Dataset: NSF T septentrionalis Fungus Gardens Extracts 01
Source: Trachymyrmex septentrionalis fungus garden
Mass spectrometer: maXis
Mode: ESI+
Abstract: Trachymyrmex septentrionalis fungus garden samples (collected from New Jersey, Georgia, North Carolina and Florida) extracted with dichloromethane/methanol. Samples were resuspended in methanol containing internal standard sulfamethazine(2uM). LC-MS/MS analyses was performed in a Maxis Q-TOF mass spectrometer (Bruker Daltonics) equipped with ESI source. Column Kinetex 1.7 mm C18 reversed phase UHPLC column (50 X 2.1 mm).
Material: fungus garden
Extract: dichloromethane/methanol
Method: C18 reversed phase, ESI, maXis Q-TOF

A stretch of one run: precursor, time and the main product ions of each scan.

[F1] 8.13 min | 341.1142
mz	Abund
175.1333	7
176.9958	4
187.1121	6
199.0531	3
207.0969	4
226.0528	21
243.1868	3
259.0356	100
260.0355	15
261.0361	12
261.2468	3
265.0813	5
308.1294	4
341.1097	3

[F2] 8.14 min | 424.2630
mz	Abund
223.0476	4
223.1100	17
224.0456	2
224.1134	4
225.1281	8
251.1440	100
252.1453	10
256.0205	10
301.1557	23
302.1596	4
329.1917	21
330.1956	6
331.2031	4
379.2442	2

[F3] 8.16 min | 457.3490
mz	Abund
225.0440	1
231.0956	2
241.0908	1
248.0490	1
327.1812	1
329.1303	1
355.2020	2
359.1603	2
397.2249	2
401.1987	1
414.2692	1
454.4218	1
455.2330	1
457.3480	100

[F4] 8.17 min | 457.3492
mz	Abund
177.1676	2
178.1672	2
202.1036	2
260.2503	2
283.1953	2
311.3018	2
332.6983	2
379.2165	2
388.0765	2
396.4247	1
401.1518	1
438.2866	2
454.4534	2
457.3496	100

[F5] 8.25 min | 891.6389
mz	Abund
191.1417	14
283.2596	3
343.2050	9
344.2082	2
382.3106	100
383.3122	32
384.3161	6
507.2849	2
510.3381	8
515.2993	4

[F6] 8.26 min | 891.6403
mz	Abund
191.1421	10
283.2635	10
284.2630	3
325.9652	3
344.2051	3
382.3100	100
383.3126	34
397.2259	4
508.2790	3
510.3197	3
515.2888	3
687.6279	3
711.5222	3
849.3833	3

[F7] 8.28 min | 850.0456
mz	Abund
253.0447	4
256.9623	4
283.2622	6
284.2744	5
300.2603	4
403.1855	4
507.4673	4
563.4871	4
675.9680	4
775.9728	4
808.0031	100
808.9899	11
809.0320	11
809.7031	4

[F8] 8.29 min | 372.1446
mz	Abund
186.0885	12
191.1404	11
216.8131	8
260.0215	51
261.0250	11
283.2593	12
316.0805	100
317.0790	15
325.3253	9
339.3073	4
372.1420	80

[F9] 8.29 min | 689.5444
mz	Abund
237.2209	8
370.1755	9
377.3134	17
391.2928	22
391.3193	15
392.2875	12
393.2119	11
433.2695	9
515.2978	15
544.7525	8
549.4836	15
573.6885	9
575.4658	28
689.5354	100

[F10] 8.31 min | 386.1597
mz	Abund
213.1457	12
260.0196	65
261.0258	21
262.0181	12
268.1735	8
290.0485	10
295.0737	9
310.3145	11
318.1120	8
326.3378	5
383.3029	8
384.2657	17
384.3250	20
386.1597	100

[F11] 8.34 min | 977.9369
mz	Abund
230.0398	3
637.3023	29
638.3091	9
659.2858	100
659.7814	3
660.2898	41
661.2980	10
677.3006	5
679.2776	3

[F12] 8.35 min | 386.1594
mz	Abund
166.9830	7
187.1437	12
194.0701	8
227.0371	8
260.0207	45
260.9896	6
261.0208	6
261.0330	7
263.0177	9
301.0642	6
304.1519	10
344.9608	7
384.3346	6
386.1623	100

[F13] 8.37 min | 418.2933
mz	Abund
167.9927	10
215.0897	13
252.9149	7
286.0354	19
304.1615	10
306.1632	32
307.1777	10
316.0806	18
329.6502	9
335.9500	8
364.0858	21
365.0815	7
416.2182	7
418.2908	100

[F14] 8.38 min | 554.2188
mz	Abund
170.9939	7
175.1037	6
175.1468	6
186.0392	7
191.1428	100
192.1471	9
211.1138	6
333.1320	6
364.0856	17
388.2380	6
404.1197	12
450.1568	8
521.2099	8
554.2194	36

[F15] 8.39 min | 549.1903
mz	Abund
167.9977	29
184.0441	46
228.0673	100
229.0771	10
333.1895	10
377.0403	28
382.2017	14
395.0599	31
396.0555	25
397.0522	17
409.3012	10
420.2539	14
526.2776	9
549.1874	10

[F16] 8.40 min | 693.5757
mz	Abund
263.2349	13
359.3064	12
377.3135	76
377.3485	26
378.2989	46
395.3272	57
413.3357	13
549.4841	55
550.4840	40
576.4717	37
690.5499	39
691.4959	100
691.5568	26
693.5731	28

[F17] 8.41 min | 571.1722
mz	Abund
217.1292	10
229.1111	13
235.1337	12
243.1315	12
244.0124	17
244.1315	14
290.1579	11
375.9892	12
377.0451	35
399.0229	36
404.1859	69
405.1904	12
455.3548	12
571.1752	100

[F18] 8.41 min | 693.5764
mz	Abund
210.1130	17
377.3172	67
378.3161	37
379.3023	19
380.3149	27
391.2912	24
395.3345	72
549.4897	74
550.4819	40
576.4626	19
584.3635	20
690.5494	47
691.4949	100
691.5453	30

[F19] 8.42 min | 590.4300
mz	Abund
213.0090	10
260.1286	8
262.1393	16
280.1649	12
297.1811	9
318.9715	10
379.1932	9
530.3356	22
572.0276	10
587.0464	9
587.4152	100
588.3557	12
588.4180	76
588.6257	9

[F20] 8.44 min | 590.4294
mz	Abund
313.1898	10
331.2005	11
355.1260	11
367.2631	17
418.2151	16
474.2306	10
530.3508	34
531.3366	10
553.4164	9
569.5205	22
587.3187	10
587.4076	100
588.3574	9
588.4099	74

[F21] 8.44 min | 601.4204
mz	Abund
229.1505	36
255.1566	33
283.1136	35
372.2348	45
389.2543	42
413.2496	32
436.1598	47
466.2705	34
501.3014	40
515.2698	40
541.3843	34
543.3814	100
561.3712	44
598.3968	54

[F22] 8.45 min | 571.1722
mz	Abund
244.0101	12
281.1426	11
313.2040	19
313.2906	11
317.2442	14
331.2155	17
331.2972	16
377.0432	18
399.0240	40
401.0270	16
404.1833	43
405.1925	9
569.5327	69
571.1726	100

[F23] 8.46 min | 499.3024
mz	Abund
168.0003	2
173.0740	2
173.1015	2
175.0469	2
219.0624	2
273.1226	2
292.1012	2
335.2175	30
336.2314	6
337.2288	2
343.2016	2
377.2890	2
443.2798	2
499.3031	100

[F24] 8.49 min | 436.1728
mz	Abund
184.1385	12
192.0878	9
209.1264	12
223.1084	20
283.2652	10
284.2635	15
301.1575	14
302.1703	18
312.1476	10
332.1084	100
334.0997	18
358.1250	69
359.1314	29
436.1772	84

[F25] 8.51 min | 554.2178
mz	Abund
223.0622	12
225.0437	21
225.0885	5
239.1430	100
240.1479	18
281.0493	5
285.0097	9
299.0631	18
300.0565	5
316.0775	5
355.0738	22
356.0730	7
498.1549	5
554.2181	11

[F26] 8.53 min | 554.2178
mz	Abund
223.0647	56
224.0632	14
225.0418	31
225.0867	12
239.1413	100
240.1458	13
258.1458	13
299.0626	48
300.0576	30
311.2946	14
355.0671	37
356.0728	35
357.0693	19
498.1479	19

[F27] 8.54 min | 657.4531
mz	Abund
190.1267	4
194.1287	4
216.1893	4
261.1129	4
291.1260	4
310.2916	7
406.3316	6
413.2137	5
471.2833	4
499.3015	4
503.3275	5
564.5477	4
640.0674	4
657.4567	100

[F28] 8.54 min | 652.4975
mz	Abund
292.2704	7
309.2776	100
310.2797	24
311.2830	15
313.3082	7
351.3036	11
371.2263	7
379.7041	8
456.1650	8
593.3463	7
596.3375	6
616.2310	7
650.0729	11
650.7471	9

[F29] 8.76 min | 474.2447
mz	Abund
173.1348	8
191.1413	36
192.1445	8
268.0729	24
322.0518	8
324.1651	9
325.1357	8
360.2323	11
370.1215	10
386.0630	8
418.1830	44
418.2716	12
419.1838	32
474.2447	100

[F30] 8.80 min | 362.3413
mz	Abund
189.1633	19
196.1684	17
203.1758	12
210.1813	14
224.1968	20
236.2043	11
245.2290	14
246.2285	16
250.2185	15
252.2336	14
263.2338	38
267.2508	14
280.2641	66
362.3437	100

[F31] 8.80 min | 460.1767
mz	Abund
180.0910	7
203.1121	10
208.0836	7
209.1343	28
215.1441	7
222.1093	7
237.1264	100
238.1349	8
239.1447	13
293.1824	13
294.1871	10
356.1134	38
357.1116	10
460.1705	15

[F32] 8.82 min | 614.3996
mz	Abund
179.0318	10
191.1437	16
209.1327	10
239.1425	100
240.1473	34
265.1542	17
295.2056	30
321.2201	13
343.2035	37
399.2677	79
400.2698	12
447.2638	17
448.2797	15
450.1354	10

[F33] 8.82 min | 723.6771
mz	Abund
183.0614	10
203.1849	10
265.1674	11
279.1341	14
362.3438	100
363.3477	27
428.2876	11
551.5050	21
552.5027	10
555.3569	10
567.5023	10
579.3564	13
617.3061	11
721.4188	15

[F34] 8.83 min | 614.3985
mz	Abund
191.1431	41
192.1416	22
215.0623	9
218.0128	13
239.1427	100
295.2029	68
296.2104	16
343.2075	27
344.2054	25
371.1998	13
399.2738	48
447.2647	15
448.2753	12
557.4033	9

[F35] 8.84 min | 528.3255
mz	Abund
178.0896	16
193.0492	37
197.1231	22
208.0903	15
209.1321	97
225.1261	27
237.1250	14
251.1377	18
252.1560	20
329.1938	32
362.0699	100
363.0717	22
386.6654	25
405.2166	23

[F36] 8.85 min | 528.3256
mz	Abund
193.0427	8
194.1093	10
209.1308	100
210.1392	18
211.0631	14
223.1139	11
225.1264	14
251.1436	30
329.1893	12
355.2013	13
362.0667	82
363.0851	11
364.0629	7
433.2504	15

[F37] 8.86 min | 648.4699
mz	Abund
184.1179	32
211.1531	30
239.1416	32
281.1548	39
351.3030	48
449.2609	30
533.2797	74
556.8525	33
568.4236	100
569.4168	55
570.4283	29
590.4112	74
590.4574	30
591.3887	36

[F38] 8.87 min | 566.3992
mz	Abund
191.1415	100
192.1463	39
239.1420	92
240.1460	39
265.1560	11
295.2019	22
296.2048	12
308.3025	12
346.0703	13
351.2670	42
399.2690	45
400.2605	15
401.2794	12
415.2625	14

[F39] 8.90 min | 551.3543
mz	Abund
185.0779	49
208.0629	12
252.0516	14
266.1377	14
267.0908	15
297.2268	11
323.1540	9
327.1057	15
439.2232	50
491.3306	15
533.3498	19
534.3381	10
549.3693	12
551.3583	100

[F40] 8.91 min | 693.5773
mz	Abund
359.3034	8
377.3176	22
378.3012	17
379.3024	5
395.3261	15
396.3347	6
413.3432	6
549.4858	18
550.4971	7
576.4578	4
690.5482	12
691.4163	100
691.5527	6
693.5721	12

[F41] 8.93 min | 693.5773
mz	Abund
359.3076	30
360.3135	13
377.3163	100
378.3041	38
379.3086	14
395.3271	72
396.3305	27
549.4924	49
550.4943	46
576.4701	17
690.5517	43
691.4171	85
691.5486	23
693.5818	36

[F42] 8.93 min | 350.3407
mz	Abund
177.1602	17
184.1622	11
233.2276	25
235.1026	14
249.1810	9
253.2415	11
268.2589	15
297.1067	17
325.1710	19
330.2304	10
331.2322	15
335.6688	7
348.2323	19
350.3370	100

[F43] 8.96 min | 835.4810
mz	Abund
192.0734	1
305.2956	1
351.2983	1
391.2007	1
418.7229	1
499.2800	1
521.3228	1
663.3586	1
689.5427	4
742.9567	1
808.0126	2
814.4896	1
833.4756	2
835.4813	100

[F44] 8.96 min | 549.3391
mz	Abund
183.0627	12
185.0785	42
225.0813	13
265.0608	14
291.1605	18
376.1853	31
379.2091	18
379.2405	12
437.2099	73
439.2347	17
491.3308	55
492.5189	13
533.3358	14
549.3375	100

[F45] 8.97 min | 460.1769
mz	Abund
189.1265	32
190.0793	5
190.1295	6
237.1268	100
238.1323	17
279.1701	6
293.1898	6
300.0499	5
348.0522	7
357.1113	5
404.1121	66
405.1118	15
406.1139	7
460.1744	14

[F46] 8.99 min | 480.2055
mz	Abund
193.1291	5
207.1159	6
225.1317	16
226.1380	8
257.1583	7
279.2282	6
295.2079	100
296.2146	5
297.2063	7
313.2195	35
314.2157	4
315.9971	5
398.2136	10
399.1937	5

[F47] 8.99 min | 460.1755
mz	Abund
189.1277	38
228.0660	8
236.0317	8
237.1273	100
238.1330	27
309.1993	11
348.0579	9
349.0500	14
349.2675	9
404.1150	79
405.1146	14
406.1006	19
441.3817	10
460.1744	22

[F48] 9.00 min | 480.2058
mz	Abund
167.0897	9
177.1619	9
193.1028	10
195.1727	10
223.1002	10
225.1306	17
245.0962	8
264.1539	14
295.2092	100
296.2111	16
297.2085	10
313.2219	14
398.0771	9
456.2873	9

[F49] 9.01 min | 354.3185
mz	Abund
211.1129	29
223.1087	29
224.1949	24
228.0487	100
229.0624	27
230.0462	20
234.2184	10
289.2503	19
298.1235	28
351.8496	12

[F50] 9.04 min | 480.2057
mz	Abund
181.1066	6
183.1213	4
185.1388	4
197.1348	6
207.1217	4
211.1177	9
225.1312	4
243.1379	4
277.1995	5
279.2267	6
295.2083	100
296.2121	19
313.2193	27
314.2230	8

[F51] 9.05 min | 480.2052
mz	Abund
181.1071	7
185.1370	7
197.1331	9
211.1136	11
223.0943	9
239.1484	9
257.1552	8
277.1975	8
279.2275	9
280.1840	5
295.2091	100
296.2103	23
313.2239	24
314.2223	10

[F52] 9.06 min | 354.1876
mz	Abund
228.0470	26
229.0544	5
230.0405	4
236.1120	4
241.0949	4
256.2157	4
268.0885	4
269.0847	5
270.0908	2
276.2857	3
301.0771	3
311.0556	3
352.1646	5
354.1883	100

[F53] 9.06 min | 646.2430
mz	Abund
191.9888	2
206.0866	3
241.1084	3
266.0744	2
343.3035	3
361.9680	3
371.2613	2
438.1737	100
439.1764	18
440.1721	5
456.2919	3
498.3081	3
516.0886	3
646.2447	17

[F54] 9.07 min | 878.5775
mz	Abund
415.1761	77
416.1847	28
471.2354	82
472.2468	69
527.3023	100
528.3019	38
563.2329	28
564.2278	21
581.2387	48
582.2413	19
583.3581	43
619.2890	39
637.3056	24
731.4088	29

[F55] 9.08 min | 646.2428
mz	Abund
179.1037	8
249.0875	5
339.9999	8
344.2630	5
361.9855	6
438.1754	100
439.1686	12
440.1850	11
450.2720	6
456.2967	8
532.6448	8
618.4476	7
630.7517	6
646.2462	25

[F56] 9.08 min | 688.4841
mz	Abund
327.2096	9
331.2103	16
389.2503	17
447.2931	12
448.3091	10
483.3777	9
493.2352	15
505.3347	24
549.4858	100
550.4904	28
575.4894	10
621.4269	21
633.1505	13
688.4854	9

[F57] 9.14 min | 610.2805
mz	Abund
209.1067	4
217.1615	6
257.0928	4
273.0912	4
295.2054	100
296.2068	32
297.2120	5
316.0875	5
356.1062	4
405.1125	4
429.2935	4
555.2147	6
556.2134	5
610.2810	34

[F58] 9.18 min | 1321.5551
mz	Abund
536.2758	5
667.5620	4
762.1312	4
785.5196	5
797.9736	4
917.3733	4
1163.6707	100
1164.6802	48
1164.7666	7
1165.6780	18
1166.6530	5
1166.7008	6
1242.7572	5
1321.5648	5

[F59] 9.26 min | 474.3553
mz	Abund
193.1084	2
196.0802	3
197.0862	3
232.0943	4
250.0977	3
302.1447	3
362.2285	48
363.2317	15
364.2386	3
392.2138	3
396.2847	3
455.4004	3
472.4782	3
474.3514	100

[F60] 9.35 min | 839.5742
mz	Abund
206.0239	19
231.0484	16
249.0611	100
346.2717	18
350.2765	36
364.2828	64
365.2877	39
444.2547	25
462.2577	17
466.2581	14
473.2751	13
480.2680	17
487.2952	15
807.9972	14
